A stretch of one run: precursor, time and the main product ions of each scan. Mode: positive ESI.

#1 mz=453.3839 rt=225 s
over 20%: 451.3719 / 453.3864. 5 to 20%: 97.0900 / 105.0912 / 199.1578 / 245.1794 / 267.1845 / 433.3305 / 433.4449 / 435.3728 / 436.4012. up to 5%: 133.1720 / 146.8871 / 149.0959 / 153.0925 / 179.1630 / 227.0708 / 234.2132 / 249.0934 / 249.2037 / 282.1526 / 337.2641 / 373.2892 / 397.2632 / 429.1580 / 433.3633 / 434.3623 / 450.3523.

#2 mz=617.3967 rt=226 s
over 20%: 91.0702 / 105.0894 / 107.0717 / 124.0799 / 133.1306 / 147.1037 / 165.1213 / 167.1022 / 168.1089 / 175.1484 / 176.0697 / 177.0818 / 181.0909 / 206.1320 / 228.0865 / 275.1325 / 281.2391 / 287.2268 / 293.2318 / 335.1617 / 336.1775 / 349.2495 / 349.2798 / 350.2740 / 351.2832 / 352.2903 / 391.2780 / 615.8206.

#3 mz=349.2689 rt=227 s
over 20%: 103.0754 / 349.2685. 5 to 20%: 57.9510 / 95.1017 / 114.9677 / 115.0766 / 117.0905 / 132.1219 / 139.1422 / 144.1071 / 147.0656 / 147.1549 / 173.0965 / 195.0678 / 195.1224 / 198.1116 / 204.9346 / 207.0867 / 209.1487 / 225.2243 / 240.1346 / 255.1542 / 268.1161 / 285.0403 / 291.2125 / 305.2457 / 332.2904 / 333.2771.

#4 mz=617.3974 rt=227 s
over 20%: 615.3756 / 617.3912. up to 5%: 105.0951 / 109.0864 / 119.0754 / 121.0197 / 149.1275 / 152.1359 / 160.1124 / 167.1071 / 168.1344 / 173.0966 / 181.0906 / 193.1601 / 203.1994 / 265.1169 / 275.1345 / 284.1761 / 311.2193 / 321.2066 / 335.2129 / 337.2706 / 339.1932 / 351.3073 / 413.2391 / 437.3160 / 493.4045 / 615.4510.

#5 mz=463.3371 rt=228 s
over 20%: 107.0725 / 131.0766 / 133.0931 / 144.0891 / 145.0960 / 147.1147 / 149.0923 / 173.0970 / 199.1122 / 210.1116 / 215.1151 / 307.2343 / 319.2322. 5 to 20%: 121.0911 / 128.0948 / 143.1233 / 147.1428 / 153.1024 / 157.1010 / 173.1346 / 174.0993 / 189.1696 / 197.1059 / 211.1221 / 213.1751 / 265.2141 / 281.2161 / 349.2488.

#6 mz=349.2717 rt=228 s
over 20%: 117.1053 / 132.1275 / 139.8821 / 147.0063 / 152.0929 / 153.1175 / 157.0896 / 161.1710 / 174.1122 / 174.1430 / 177.0900 / 184.1372 / 185.1587 / 189.1333 / 201.1127 / 205.1668 / 211.1969 / 219.1308 / 219.1750 / 227.1631 / 229.1095 / 247.1817 / 255.1996 / 259.1733 / 333.2923 / 347.2099 / 347.2601 / 349.2727.

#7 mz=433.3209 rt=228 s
over 20%: 105.0910 / 107.0715 / 121.0898 / 131.0780 / 132.0816 / 145.0956 / 147.1104 / 149.0919 / 157.0997 / 165.0908 / 167.0701 / 173.0966 / 173.1339 / 174.1017 / 187.1117 / 187.1475 / 213.1635 / 377.3053 / 431.3087 / 433.3222. 5 to 20%: 128.0869 / 133.0940 / 167.1068 / 172.1222 / 203.1113 / 307.2251 / 319.2459 / 361.2565.

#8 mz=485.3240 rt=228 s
over 20%: 485.3198. 5 to 20%: 79.0258 / 96.0195 / 107.0725 / 124.0664 / 133.0971 / 149.0862 / 162.0812 / 163.1632 / 179.1110 / 180.1010 / 182.0921 / 185.1019 / 185.1695 / 199.1137 / 209.1385 / 227.1691 / 265.2335 / 271.2181 / 288.0882 / 317.1635 / 365.2243 / 378.2175 / 390.7261 / 482.3990 / 483.3743 / 483.4261. up to 5%: 97.0492.

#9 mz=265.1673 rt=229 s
over 20%: 115.0860 / 117.1012 / 128.0988 / 130.0771 / 145.1059 / 147.0847 / 156.0993 / 173.1079 / 190.1165 / 217.1483. 5 to 20%: 102.0762 / 103.0839 / 116.0932 / 118.0714 / 127.0900 / 129.0792 / 131.0839 / 143.0835 / 144.0930 / 145.1376 / 157.0745 / 157.1057 / 158.0806 / 159.0933 / 175.0854 / 191.1137 / 205.1463 / 249.2238.

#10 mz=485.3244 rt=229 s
over 20%: 53.0829 / 112.1452 / 137.0973 / 145.1404 / 147.1590 / 150.1291 / 179.9545 / 181.0953 / 181.1329 / 181.1811 / 190.1114 / 197.0981 / 199.2004 / 211.1209 / 213.1215 / 217.1421 / 221.1396 / 229.1384 / 262.1795 / 275.1013 / 309.2162 / 323.2477 / 365.2122 / 393.2460 / 400.3329 / 425.3379 / 449.3534 / 483.3776.

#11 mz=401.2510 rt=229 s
over 20%: 116.0938 / 144.0976 / 156.1020 / 159.1230 / 167.0964 / 167.1158 / 174.1138 / 184.1013 / 190.1114 / 202.1204 / 203.1313 / 208.1115 / 217.1461 / 219.1392 / 220.1468 / 234.1353 / 247.1432 / 264.1531 / 269.1524 / 271.1722 / 282.1652 / 291.1816 / 299.1737 / 330.2010 / 331.3060 / 337.1966 / 351.2189 / 356.2185.

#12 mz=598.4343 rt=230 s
over 20%: 184.1240 / 185.1277 / 595.5110. 5 to 20%: 106.0718 / 107.1141 / 125.0339 / 131.1202 / 151.0842 / 159.1281 / 161.1080 / 167.1151 / 173.1453 / 179.1195 / 181.0952 / 187.1254 / 187.1641 / 188.1368 / 191.1265 / 193.1396 / 209.1655 / 235.1971 / 251.2355 / 283.2253 / 339.2346 / 351.3173 / 479.3894 / 596.5129 / 596.5338.

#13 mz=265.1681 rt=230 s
over 20%: 91.0752 / 115.0781 / 117.0956 / 128.0879 / 145.0949 / 147.0741 / 156.0890 / 173.0975 / 175.0749 / 190.1035 / 191.1037. 5 to 20%: 102.0682 / 103.0743 / 116.0832 / 127.0811 / 129.0960 / 130.0701 / 131.0739 / 143.0795 / 144.0838 / 146.1038 / 148.0753 / 155.0895 / 158.0720 / 160.0848 / 171.0829 / 184.0863 / 217.1269.

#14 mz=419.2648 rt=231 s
over 20%: 115.0788 / 117.0963 / 145.0947 / 156.0882 / 157.0924 / 167.1049 / 173.0963 / 190.1021 / 202.1031 / 203.1142 / 205.1296 / 217.1325 / 315.1556. 5 to 20%: 109.0882 / 143.0756 / 159.1131 / 161.1025 / 174.1039 / 175.0746 / 191.1026 / 206.1310 / 207.1079 / 235.1414 / 247.1232 / 247.1478 / 248.1320 / 276.1331 / 336.1701.

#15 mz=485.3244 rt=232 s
over 20%: 52.9329 / 109.0879 / 110.9736 / 118.0593 / 119.0749 / 125.0482 / 133.1151 / 136.0731 / 137.0870 / 141.1606 / 144.1211 / 145.1297 / 151.0708 / 165.0857 / 167.1053 / 167.1824 / 191.0340 / 201.0960 / 226.1129 / 234.0883 / 237.1347 / 252.1405 / 299.2384 / 302.1661 / 338.1798 / 367.2915 / 475.4721 / 483.3640.

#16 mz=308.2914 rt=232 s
over 20%: 122.0852 / 136.1035 / 179.1659 / 262.2707 / 290.2710 / 291.2762. 5 to 20%: 48.9689 / 108.0684 / 130.0814 / 131.0744 / 133.1283 / 134.0901 / 137.1146 / 143.1166 / 148.1066 / 166.1606 / 178.1559 / 180.1770 / 192.1811 / 193.1886 / 194.1857 / 204.2408 / 205.1949 / 218.2051 / 227.1097 / 258.1982 / 290.3058 / 293.2301.

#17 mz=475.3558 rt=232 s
over 20%: 263.1787 / 459.3168 / 473.3456 / 475.3518. 5 to 20%: 107.0718 / 107.1072 / 139.1062 / 163.0719 / 164.1162 / 165.1238 / 183.1436 / 193.1176 / 209.1568 / 212.1667 / 221.0845 / 231.1395 / 235.1483 / 249.1601 / 249.1987 / 258.1215 / 259.1545 / 301.2315 / 303.1741 / 337.7265 / 417.3138 / 445.3551 / 457.3466 / 461.3315.

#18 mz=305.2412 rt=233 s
over 20%: 94.0824 / 122.0858 / 136.1024 / 179.1684 / 179.1902 / 192.1762 / 262.2734 / 290.2719. 5 to 20%: 50.0055 / 109.0962 / 110.1185 / 117.0890 / 122.1081 / 123.0898 / 133.0925 / 148.1029 / 150.1647 / 153.0515 / 154.0594 / 154.1142 / 161.0179 / 166.1270 / 176.1423 / 178.1670 / 184.1029 / 193.1831 / 197.1678 / 288.1932.

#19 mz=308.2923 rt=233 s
over 20%: 95.0846 / 119.1078 / 122.0850 / 123.0918 / 135.0968 / 136.1033 / 137.1109 / 149.1192 / 162.1245 / 179.1685 / 189.1652 / 192.1767 / 262.2692 / 290.2670. 5 to 20%: 67.0525 / 95.0711 / 103.0753 / 106.0981 / 107.1063 / 131.0802 / 174.1010 / 187.0814 / 206.1950 / 218.2444 / 237.1296 / 238.1136 / 248.2412 / 265.1604.

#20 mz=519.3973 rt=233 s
over 20%: 109.0911 / 114.1160 / 149.1320 / 170.1407 / 173.0242 / 175.1166 / 181.0869 / 189.1296 / 190.1648 / 198.1615 / 228.1759 / 233.1138 / 249.1569 / 266.1360 / 272.1539 / 283.1558 / 291.2183 / 305.2896 / 335.2562 / 336.2510 / 349.2012 / 349.2257 / 359.2487 / 407.2459 / 430.2894 / 461.2918 / 505.3961 / 517.4134.

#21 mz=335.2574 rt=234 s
over 20%: 105.1050 / 116.0765 / 119.1129 / 122.0653 / 122.0873 / 123.0670 / 130.0826 / 134.1788 / 137.1365 / 141.0484 / 144.1211 / 148.1161 / 161.1174 / 166.0516 / 167.1013 / 167.1193 / 167.1476 / 168.1103 / 189.1625 / 193.1565 / 196.1247 / 202.1226 / 203.0368 / 237.1541 / 295.2144 / 315.2620 / 317.2318 / 327.0576.

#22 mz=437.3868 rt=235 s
over 20%: 435.3357 / 435.3658 / 437.3841. 5 to 20%: 146.1353 / 161.0894 / 161.1336 / 162.1765 / 164.1350 / 168.9855 / 183.0909 / 187.1467 / 189.1434 / 191.1525 / 199.1895 / 206.1032 / 209.1636 / 249.1642 / 261.3158 / 263.7033 / 279.8143 / 286.1334 / 294.2023 / 349.2805 / 377.2838 / 391.3002 / 391.3435 / 417.3489 / 419.3775.

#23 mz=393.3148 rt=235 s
over 20%: 391.3004 / 393.3177. 5 to 20%: 97.1169 / 107.1135 / 112.1080 / 117.0987 / 121.0516 / 142.1096 / 145.0986 / 147.0926 / 167.1606 / 171.1558 / 173.1340 / 176.0842 / 178.1040 / 205.1580 / 207.1495 / 261.1776 / 269.1141 / 275.2195 / 279.2425 / 293.2071 / 315.2571 / 373.2858 / 374.2830 / 375.2987 / 376.3019 / 387.4664.

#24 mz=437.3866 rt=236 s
over 20%: 115.0815 / 125.0940 / 181.0945 / 417.3568 / 419.3832 / 435.3434. 5 to 20%: 93.0926 / 103.0850 / 123.0719 / 123.1479 / 129.1017 / 136.1013 / 137.1034 / 146.0797 / 156.0986 / 167.1105 / 195.0783 / 209.1156 / 233.1703 / 258.0836 / 262.1762 / 270.2031 / 275.2211 / 295.2693 / 299.0780 / 327.2628 / 348.3285 / 420.3811.

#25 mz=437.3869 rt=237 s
over 20%: 95.0693 / 125.1231 / 377.3131 / 419.3562 / 421.2826 / 435.3264. 5 to 20%: 72.9140 / 103.0793 / 135.1113 / 148.0898 / 157.1121 / 161.1279 / 166.0981 / 171.1568 / 192.1724 / 198.1031 / 198.1479 / 202.1221 / 213.0527 / 229.1026 / 242.0551 / 263.1700 / 265.1526 / 298.0543 / 309.2467 / 323.2465 / 373.3385 / 379.2805.

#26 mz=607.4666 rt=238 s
over 20%: 73.9039 / 99.0066 / 109.1246 / 143.1371 / 149.1286 / 157.1357 / 167.1057 / 169.1288 / 184.1102 / 207.1810 / 221.1334 / 258.2189 / 267.2119 / 293.2312 / 294.2488 / 335.2473 / 347.2516 / 355.2652 / 365.2657 / 394.3007 / 405.3127 / 412.2302 / 432.9051 / 449.3340 / 589.4310 / 592.5104 / 605.4185 / 605.4551.

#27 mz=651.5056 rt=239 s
over 20%: 117.0978 / 137.0873 / 151.1113 / 183.1424 / 187.1518 / 189.1411 / 335.2591 / 337.2705 / 351.2550 / 363.3007 / 649.4758 / 651.5095. 5 to 20%: 119.1123 / 157.1404 / 159.1333 / 168.1210 / 194.1560 / 209.1842 / 219.1895 / 309.2330 / 327.2782 / 347.2661 / 365.2288 / 367.3057 / 405.0890 / 419.3373 / 435.3833 / 478.2972.

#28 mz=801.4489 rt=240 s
over 20%: 117.0956 / 129.0974 / 136.1134 / 137.0896 / 147.1156 / 159.1494 / 163.1499 / 167.1113 / 169.1343 / 171.1537 / 175.0775 / 183.1588 / 185.1486 / 189.1695 / 195.1614 / 197.1696 / 203.1518 / 236.1826 / 277.2216 / 289.2390 / 291.2632 / 325.2761 / 351.2960 / 360.3049 / 381.3322 / 399.2347 / 449.3486 / 801.4556.

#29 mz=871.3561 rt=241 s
over 20%: 117.0889 / 149.1272 / 167.1366 / 181.1391 / 203.1423 / 229.1670 / 235.1988 / 255.2093 / 264.2138 / 265.1904 / 315.2425 / 341.2614 / 344.2461 / 369.2873 / 395.3347 / 415.2257 / 419.3371 / 427.3437 / 435.3230 / 467.3674 / 471.3028 / 501.3864 / 527.2944 / 537.3967 / 583.4335 / 584.4291 / 631.5051 / 686.4887.

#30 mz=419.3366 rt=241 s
over 20%: 64.0858 / 94.0895 / 95.0701 / 110.1164 / 115.0685 / 118.0635 / 121.0927 / 121.1255 / 123.0666 / 123.1073 / 125.0792 / 125.1215 / 131.1038 / 145.0904 / 153.0949 / 159.0802 / 162.0941 / 167.0994 / 167.1179 / 173.0407 / 181.0818 / 186.0879 / 205.1255 / 252.1231 / 335.2421 / 351.2629 / 361.2264 / 401.3086.

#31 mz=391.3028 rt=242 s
over 20%: 107.0686 / 109.0800 / 121.1021 / 121.1214 / 136.0765 / 149.0840 / 156.1140 / 157.1117 / 161.0799 / 171.1286 / 177.1148 / 181.0809 / 185.1612 / 187.0947 / 209.0840 / 211.1123 / 213.1450 / 217.1774 / 230.1103 / 231.1599 / 234.0991 / 245.1792 / 262.1517 / 263.1609 / 299.2087 / 357.2791 / 373.2816 / 389.2479.

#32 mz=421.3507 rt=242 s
over 20%: 147.1406 / 165.1187 / 167.0931 / 191.1028 / 232.1116 / 251.2012 / 282.2003 / 301.1071 / 335.2359 / 419.2525 / 419.3042. 5 to 20%: 125.0772 / 145.0927 / 152.0824 / 153.0729 / 153.0950 / 156.1339 / 199.0353 / 207.1713 / 217.1637 / 221.1526 / 221.2798 / 233.1428 / 245.2439 / 248.0985 / 277.1919 / 350.1844 / 412.3763.

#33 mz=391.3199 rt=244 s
over 20%: 97.1196 / 122.1025 / 125.1257 / 130.1052 / 135.1096 / 136.0807 / 145.1375 / 157.1151 / 162.0627 / 171.1422 / 197.9661 / 203.1719 / 217.1926 / 227.1506 / 227.1790 / 231.1734 / 233.1349 / 234.1774 / 245.1866 / 251.1615 / 262.1736 / 292.2950 / 314.3182 / 355.2945 / 373.3028 / 374.3024 / 389.2733 / 389.3008.

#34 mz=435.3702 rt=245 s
over 20%: 123.0905 / 137.0867 / 142.0862 / 147.0691 / 161.0889 / 163.1649 / 165.0833 / 177.0934 / 184.1262 / 187.0556 / 195.1373 / 227.1693 / 251.2008 / 252.2146 / 281.1965 / 321.2304 / 335.2429 / 363.2736 / 377.3006 / 379.3069 / 380.3301 / 399.3202 / 415.2927 / 417.3347 / 418.3427 / 418.3850 / 419.3608 / 433.3307.

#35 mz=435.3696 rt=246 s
over 20%: 115.0692 / 121.0123 / 137.1237 / 140.0712 / 151.0625 / 153.1029 / 156.1194 / 159.1053 / 167.0686 / 181.0784 / 201.1766 / 251.1684 / 259.1948 / 283.0971 / 286.7053 / 316.2169 / 335.2369 / 336.2350 / 350.2114 / 373.1799 / 377.2773 / 378.2950 / 417.3251 / 419.3298 / 420.3438 / 433.2481 / 433.2881 / 433.3266.

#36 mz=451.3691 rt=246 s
over 20%: 335.2362 / 336.2402 / 349.2561 / 377.2505 / 393.2867 / 449.3188. 5 to 20%: 57.0137 / 141.0732 / 175.1106 / 201.1681 / 209.1560 / 227.1612 / 242.8463 / 251.1641 / 291.1604 / 309.1596 / 309.2146 / 317.2215 / 319.2334 / 347.0591 / 347.2332 / 376.2826 / 387.2665 / 389.3483 / 394.2869 / 433.3277 / 435.3278 / 449.3639.

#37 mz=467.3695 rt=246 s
over 20%: 159.1455 / 233.1499 / 251.1648 / 252.1699 / 261.1510 / 293.1797 / 465.3494 / 467.3753. 5 to 20%: 93.0843 / 109.0803 / 110.0941 / 117.0895 / 119.1123 / 148.1269 / 154.0985 / 165.0928 / 184.1908 / 218.1089 / 247.1705 / 265.1234 / 265.1824 / 267.1890 / 318.1896 / 347.2414 / 392.2800 / 406.2954 / 419.3033 / 464.3394.

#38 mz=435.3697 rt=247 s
over 20%: 107.0702 / 135.0891 / 167.0994 / 171.0747 / 172.1193 / 185.1640 / 191.0423 / 211.1831 / 223.1385 / 231.1797 / 247.2480 / 249.1936 / 251.1760 / 251.2509 / 260.1255 / 261.2975 / 265.2048 / 319.2151 / 335.2537 / 336.1986 / 361.2307 / 377.3047 / 394.3191 / 417.3487 / 418.3021 / 418.3786 / 419.3262 / 433.3492.

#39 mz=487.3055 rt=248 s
over 20%: 107.0727 / 133.0909 / 146.0666 / 147.0699 / 173.0922 / 177.0911 / 178.0991 / 179.1061 / 185.1336 / 191.1110 / 245.1313 / 325.2120 / 326.2138. 5 to 20%: 103.0765 / 108.0753 / 117.0928 / 121.0910 / 140.0359 / 145.0928 / 148.0811 / 150.0851 / 153.0871 / 155.0928 / 163.0749 / 165.0970 / 192.1131 / 211.1213 / 261.1656.

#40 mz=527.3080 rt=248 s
over 20%: 105.0916 / 123.0659 / 124.0695 / 134.0510 / 147.1172 / 147.1455 / 153.1032 / 161.1371 / 163.0811 / 167.1079 / 184.1111 / 196.1289 / 199.1070 / 207.1423 / 221.7652 / 229.1342 / 246.1704 / 290.1953 / 294.1689 / 295.1452 / 297.2242 / 318.2661 / 364.2119 / 365.2070 / 415.0924 / 453.3731 / 525.3530 / 525.4183.

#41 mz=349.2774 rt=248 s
over 20%: 117.0930 / 125.0829 / 126.1135 / 131.0745 / 131.1200 / 133.0329 / 137.1377 / 139.0891 / 147.1461 / 153.1229 / 154.1335 / 156.0379 / 160.1334 / 163.1475 / 175.0511 / 175.1458 / 178.9242 / 187.1564 / 191.1605 / 195.0430 / 195.8799 / 197.1790 / 228.1960 / 231.1162 / 245.0982 / 331.2166 / 333.2682 / 347.2605.

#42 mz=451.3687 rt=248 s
over 20%: 251.1776 / 309.2290 / 335.2497 / 336.2544 / 377.2670 / 393.2998 / 394.3013 / 433.3464 / 449.3436 / 449.3769. 5 to 20%: 119.1087 / 125.1202 / 133.1275 / 159.1535 / 207.1437 / 209.1583 / 217.1577 / 227.1804 / 252.1785 / 261.2187 / 280.2279 / 291.2179 / 293.2408 / 337.2715 / 349.2696 / 375.2921 / 391.3401 / 417.3116.

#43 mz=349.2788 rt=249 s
over 20%: 95.0395 / 108.1453 / 115.0923 / 121.1126 / 134.0508 / 141.0706 / 155.1122 / 163.1058 / 165.1147 / 167.0998 / 167.1355 / 176.1728 / 177.1257 / 181.0976 / 197.1358 / 204.1494 / 215.1853 / 218.1035 / 251.1704 / 252.1715 / 254.1630 / 272.1151 / 289.1765 / 291.1547 / 293.2316 / 324.6869 / 333.2601 / 347.3164.

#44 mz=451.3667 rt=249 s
over 20%: 119.1141 / 175.0817 / 233.1552 / 251.1704 / 291.2048 / 293.1878 / 309.2195 / 318.2300 / 335.2385 / 337.2488 / 349.2624 / 363.2699 / 377.2615 / 391.2826 / 433.3248 / 434.3353 / 449.3335 / 449.3486. 5 to 20%: 107.1096 / 117.0913 / 142.8690 / 195.1313 / 211.1323 / 249.1911 / 263.1592 / 301.1920 / 313.1598 / 370.7082.

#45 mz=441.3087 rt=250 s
over 20%: 119.1062 / 177.1222 / 181.0785 / 197.1101 / 198.1119 / 245.1732 / 261.1520 / 275.1648. 5 to 20%: 107.1063 / 110.0403 / 123.0596 / 142.0969 / 177.0878 / 182.1031 / 195.0645 / 196.1575 / 197.0497 / 208.1355 / 211.1295 / 221.0831 / 231.2149 / 247.1833 / 250.1088 / 264.1475 / 267.1647 / 273.1561 / 385.9074 / 438.3580.

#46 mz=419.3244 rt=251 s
over 20%: 83.9846 / 97.0795 / 103.0702 / 106.0572 / 125.1158 / 129.0713 / 138.0573 / 149.0923 / 157.1095 / 167.0988 / 171.1277 / 179.1739 / 181.0799 / 213.1467 / 227.1625 / 230.0968 / 231.1620 / 238.1215 / 245.1789 / 258.1730 / 261.1533 / 286.1728 / 286.2035 / 287.1712 / 287.2589 / 317.2551 / 401.2923 / 417.2868.

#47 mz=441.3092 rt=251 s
over 20%: 75.9251 / 121.0871 / 122.1322 / 125.1271 / 177.0854 / 177.1648 / 194.1524 / 197.1177 / 209.0815 / 211.1298 / 218.1051 / 222.2035 / 261.1608 / 287.1609 / 299.2047 / 425.3681 / 438.3698. 5 to 20%: 107.1092 / 127.0912 / 143.1165 / 156.1297 / 159.1559 / 163.0911 / 208.1164 / 209.1074 / 227.1741 / 265.9630 / 386.7851.

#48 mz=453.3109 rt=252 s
over 20%: 163.1495 / 209.0947 / 249.1956 / 251.1783 / 252.1828 / 336.2552 / 433.3511 / 451.3606 / 451.4212. 5 to 20%: 107.1133 / 110.1288 / 119.1167 / 125.1171 / 130.0677 / 157.1427 / 159.1508 / 185.1674 / 193.1562 / 199.1873 / 209.1197 / 213.0772 / 265.1575 / 289.3623 / 307.2479 / 335.2541 / 393.2974 / 409.3024 / 434.3351.

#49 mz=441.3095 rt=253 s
over 20%: 121.0536 / 131.1179 / 149.0679 / 151.0663 / 158.9405 / 261.1647. 5 to 20%: 121.9962 / 135.0684 / 147.1005 / 149.1023 / 155.1377 / 167.1133 / 171.1388 / 189.1261 / 206.1678 / 209.8388 / 215.1019 / 219.9037 / 231.1412 / 239.1728 / 251.2638 / 262.1656 / 263.1882 / 289.2479 / 338.8389 / 378.3533 / 421.3272 / 438.3856.

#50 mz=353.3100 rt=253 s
over 20%: 105.0569 / 115.0826 / 145.0934 / 148.1079 / 149.0847 / 151.1559 / 206.0907 / 222.1951 / 231.1860 / 237.1657 / 278.2510 / 331.2641 / 335.2839 / 351.2862. 5 to 20%: 47.9804 / 105.0907 / 108.1120 / 142.1075 / 145.1374 / 153.0493 / 157.0807 / 164.1089 / 165.1218 / 223.2724 / 239.1543 / 259.2222 / 333.2469 / 334.2423.

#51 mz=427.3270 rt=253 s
over 20%: 72.8891 / 95.1069 / 96.8604 / 97.1228 / 99.1027 / 102.0922 / 107.1085 / 114.9728 / 117.0965 / 119.0685 / 123.0712 / 138.9838 / 145.1341 / 147.0755 / 151.1633 / 161.1494 / 175.0750 / 179.1053 / 195.1016 / 211.1400 / 227.1803 / 239.1748 / 245.1879 / 264.1472 / 267.1743 / 273.1660 / 275.1941 / 425.3307.

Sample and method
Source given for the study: LapTop
Mass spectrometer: maXis
Study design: 47 runs from 96-well plate positions, measured on a maXis instrument.
Project: LapTop v2
Accession: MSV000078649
